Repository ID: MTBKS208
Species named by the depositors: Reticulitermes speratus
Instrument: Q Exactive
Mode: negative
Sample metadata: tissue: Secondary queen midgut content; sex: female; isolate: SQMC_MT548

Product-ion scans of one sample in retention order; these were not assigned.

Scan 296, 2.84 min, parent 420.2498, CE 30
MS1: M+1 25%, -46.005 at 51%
374.2437 100
146.9374 32
102.9470 17
375.2459 16
190.9281 10
103.9186 9
218.8667 7
206.9719 6
174.9539 5
280.8698 5
162.9812 5
146.9591 4
87.9237 4
118.9425 4
212.8786 4
99.9241 3
101.8726 3
110.8600 3

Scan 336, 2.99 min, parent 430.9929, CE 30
2082.2424 100
5444.9194 99
3599.7644 94
1440.6879 87

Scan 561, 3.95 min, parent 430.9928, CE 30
1367.1732 100
2065.6536 99
1878.8920 95
825.7624 82
811.6382 76
543.9431 73
639.5740 70

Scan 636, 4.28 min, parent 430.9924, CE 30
4011.7776 100
785.3611 96
1753.1346 88
1187.5077 79
459.0435 76
431.1351 68
463.1299 65
449.1274 59
445.3218 56
447.3983 56

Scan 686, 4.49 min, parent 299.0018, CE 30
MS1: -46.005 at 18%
252.9956 100
271.0064 62
209.0058 51
183.9118 39
225.0005 37
187.9403 36
181.0110 26
181.8960 23
136.9084 23
231.9315 16
197.0057 16
194.8230 15
99.9243 14
165.0151 12
115.9192 12
78.9574 10
235.0436 9
108.9134 9

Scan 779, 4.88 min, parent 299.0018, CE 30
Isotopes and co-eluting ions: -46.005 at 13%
252.9958 100
271.0074 85
225.0005 60
209.0050 46
187.9407 42
136.9079 35
183.9117 33
181.0105 25
181.8964 25
115.9191 21
99.9240 20
197.0057 17
165.0152 17
252.9567 15
270.9280 12
184.9502 12
144.9219 11
241.8755 11

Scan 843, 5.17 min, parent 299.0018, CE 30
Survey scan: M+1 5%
252.9961 100
271.0063 81
225.0005 68
209.0058 62
187.9409 60
183.9121 46
181.0105 41
136.9082 33
99.9244 30
181.8959 27
115.9198 25
194.8226 24
231.9312 22
165.0162 16
208.8396 16
108.9339 15
143.9513 15
144.9221 14

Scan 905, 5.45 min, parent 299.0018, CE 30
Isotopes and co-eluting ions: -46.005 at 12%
252.9956 100
271.0066 72
225.0008 51
209.0064 48
187.9405 44
183.9122 37
181.0101 28
99.9241 24
115.9191 17
136.9081 14
103.9187 14
231.9315 13
144.9225 13
181.8963 12
242.9341 11
116.9267 11
194.8241 11
252.8313 10

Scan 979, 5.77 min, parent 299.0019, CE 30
252.9960 100
271.0061 72
225.0007 64
187.9406 53
209.0052 53
183.9119 35
181.0103 30
136.9085 29
99.9243 24
115.9188 22
252.9570 18
116.9272 17
144.9219 16
194.8229 14
231.9315 12
253.9606 11
165.0159 11
103.9184 10

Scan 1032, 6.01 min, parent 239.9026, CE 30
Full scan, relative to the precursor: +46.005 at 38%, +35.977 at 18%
183.9122 100
181.8966 97
78.9574 26
141.9114 13
201.9213 13
182.9043 13
164.1490 11
104.0328 10
131.0801 9

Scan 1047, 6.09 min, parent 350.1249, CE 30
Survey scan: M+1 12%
265.1476 100
204.9927 21
96.9586 18
146.9371 18
266.1503 15
103.9184 14
102.9472 11
266.9519 7
161.0026 6
321.8723 6
190.9276 6
265.1190 5
350.1249 5
99.9241 5
87.9238 4
210.9612 4
275.9065 4
115.9193 3

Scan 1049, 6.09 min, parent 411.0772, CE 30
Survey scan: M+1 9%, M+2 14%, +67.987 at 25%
265.1476 100
96.9586 18
266.1503 11
146.9370 6
208.8391 3

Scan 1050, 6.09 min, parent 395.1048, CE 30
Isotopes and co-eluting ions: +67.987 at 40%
265.1474 100
146.9368 32
190.9270 19
136.9082 15
96.9585 14
174.9548 14
395.1042 12
102.9471 12
254.8673 11
266.1506 9
103.9189 8
241.8747 8
304.3123 6
321.1004 6
146.9586 5
63.9734 5
183.9648 5
276.9849 5

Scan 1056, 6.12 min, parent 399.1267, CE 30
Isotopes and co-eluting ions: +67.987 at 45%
265.1469 100
319.1689 72
96.9584 22
374.8024 18
267.1565 16
166.9699 16
221.8091 14
129.1552 14
102.8979 13
107.0210 13
109.1125 13

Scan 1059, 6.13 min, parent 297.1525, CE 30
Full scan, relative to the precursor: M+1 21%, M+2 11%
297.1524 100
183.0108 11
182.9537 9
183.1380 7
144.9904 7
206.9162 5
94.9932 5
156.9474 4
210.9484 4
184.9433 4
103.9186 4
228.9596 3
190.9212 3
240.0827 3
150.9820 3
106.9916 3
82.9262 3
229.9966 3

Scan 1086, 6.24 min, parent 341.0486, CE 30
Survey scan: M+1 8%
313.0532 100
295.0426 90
251.0526 49
267.0485 47
223.0577 34
210.9489 22
239.0528 16
146.9371 16
204.9920 15
145.9401 14
207.0623 12
228.9602 9
296.0434 8
225.0027 8
78.9577 8
91.0385 8
102.9470 8
103.9187 7

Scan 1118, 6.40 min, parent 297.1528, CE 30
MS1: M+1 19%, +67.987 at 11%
297.1523 100
182.9535 13
183.0109 11
183.1380 8
94.9932 6
228.9603 6
206.9181 5
106.9910 5
184.9425 4
213.8430 4
210.9492 4
144.9907 4
103.9179 4
270.1146 3
212.9698 3
268.9194 3
222.9100 3
230.2481 3

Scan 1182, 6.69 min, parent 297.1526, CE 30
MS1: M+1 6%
297.1525 100
183.1379 10
182.9534 9
94.9933 9
144.9898 7
190.9222 7
210.9491 6
183.0113 5
168.9381 5
228.9598 5
156.9468 5
184.9429 5
106.9914 4
229.9969 4
185.9619 3
73.0200 3
61.0795 3
54.9752 3

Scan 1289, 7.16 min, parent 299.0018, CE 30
252.9958 100
271.0066 63
209.0061 50
225.0003 44
183.9125 38
187.9406 33
181.0103 28
115.9192 19
143.9509 17
252.9569 16
165.0153 15
231.9312 13
99.9243 13
181.8965 12
144.9217 11
197.0051 11
78.9577 10
226.0010 9

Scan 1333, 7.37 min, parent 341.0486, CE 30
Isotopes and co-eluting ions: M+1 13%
313.0539 100
295.0424 74
267.0476 52
251.0530 51
223.0572 42
239.0532 19
210.9486 17
207.0635 15
296.0449 14
225.0017 14
249.0672 11
146.9366 11
161.0021 10
145.9399 10
204.9937 10
102.9474 9
103.9188 8
91.0384 8

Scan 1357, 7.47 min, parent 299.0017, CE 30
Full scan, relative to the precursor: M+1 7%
252.9955 100
225.0009 61
271.0063 60
209.0059 52
183.9119 37
187.9405 31
181.0103 29
231.9315 23
136.9082 23
99.9241 21
252.9572 20
181.8962 20
210.9491 17
115.9190 16
78.9576 13
165.0154 12
194.8237 12
197.0054 11

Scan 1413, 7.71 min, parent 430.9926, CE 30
1608.5883 100
4697.1572 94
2596.9011 82
1111.9830 75
1574.6334 75
478.3521 59

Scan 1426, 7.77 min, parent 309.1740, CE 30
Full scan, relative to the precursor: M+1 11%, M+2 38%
309.1736 100
178.9764 36
96.9585 21
134.9865 21
78.9575 17
262.9204 14
216.9148 13
103.9186 11
183.8855 6
241.8919 5
102.9471 4
197.8753 4
185.9017 4
146.9366 4
196.1686 3
89.9244 3
90.9314 3
118.1204 3

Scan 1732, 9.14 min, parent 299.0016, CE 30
252.9956 100
271.0068 86
225.0001 60
209.0060 51
187.9407 37
183.9123 33
181.0106 28
136.9081 26
197.0059 20
115.9194 17
231.9317 16
99.9239 14
181.8952 14
194.8217 13
144.9220 12
209.9688 9
178.9780 9
63.9903 6

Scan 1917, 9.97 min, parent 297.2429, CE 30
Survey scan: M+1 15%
297.2440 100
183.1381 69
144.9904 46
182.9538 42
94.9931 26
156.9472 25
213.8422 23
184.9432 22
210.9483 21
190.9217 20
212.9275 17
234.9115 17
230.9482 15
99.9238 15
228.9608 14
109.8612 14
149.0289 13

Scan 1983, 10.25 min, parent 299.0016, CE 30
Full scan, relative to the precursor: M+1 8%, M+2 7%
252.9957 100
271.0062 73
225.0002 41
209.0052 41
183.9115 37
187.9406 32
181.0107 30
231.9323 22
181.8968 18
115.9191 17
136.9082 16
197.0054 14
194.8220 14
99.9241 13
252.9576 11
165.0149 11
143.9502 10
118.8567 9

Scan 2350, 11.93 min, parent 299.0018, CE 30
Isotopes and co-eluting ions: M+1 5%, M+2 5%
252.9958 100
271.0064 58
225.0006 54
209.0060 45
187.9405 38
183.9121 32
181.0109 25
181.8966 21
136.9082 16
194.8235 16
99.9240 15
103.9189 12
210.9486 10
197.0053 10
231.9306 8
115.9193 8
253.9979 8
144.9220 8

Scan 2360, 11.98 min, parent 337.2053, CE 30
146.9371 100
102.9472 79
337.2052 19
190.9274 15
103.9187 11
87.9239 5
206.9723 5
96.9587 4
147.9383 3

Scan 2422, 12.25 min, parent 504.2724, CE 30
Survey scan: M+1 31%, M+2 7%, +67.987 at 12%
279.2324 100
280.2351 15
146.9371 11
190.9275 9
140.0103 8
78.9577 5
504.2679 5
356.1267 4
106.9867 4
102.9467 4
162.9818 4
349.6555 3
105.9652 3

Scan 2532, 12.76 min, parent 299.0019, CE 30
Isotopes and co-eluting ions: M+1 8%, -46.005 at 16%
252.9954 100
271.0061 80
225.0005 58
209.0050 54
187.9411 39
183.9117 30
136.9079 25
181.0104 22
115.9187 20
99.9243 18
165.0154 14
197.0063 12
181.8962 12
194.8229 11
78.9572 10
182.9548 10
210.9485 10
143.9512 10
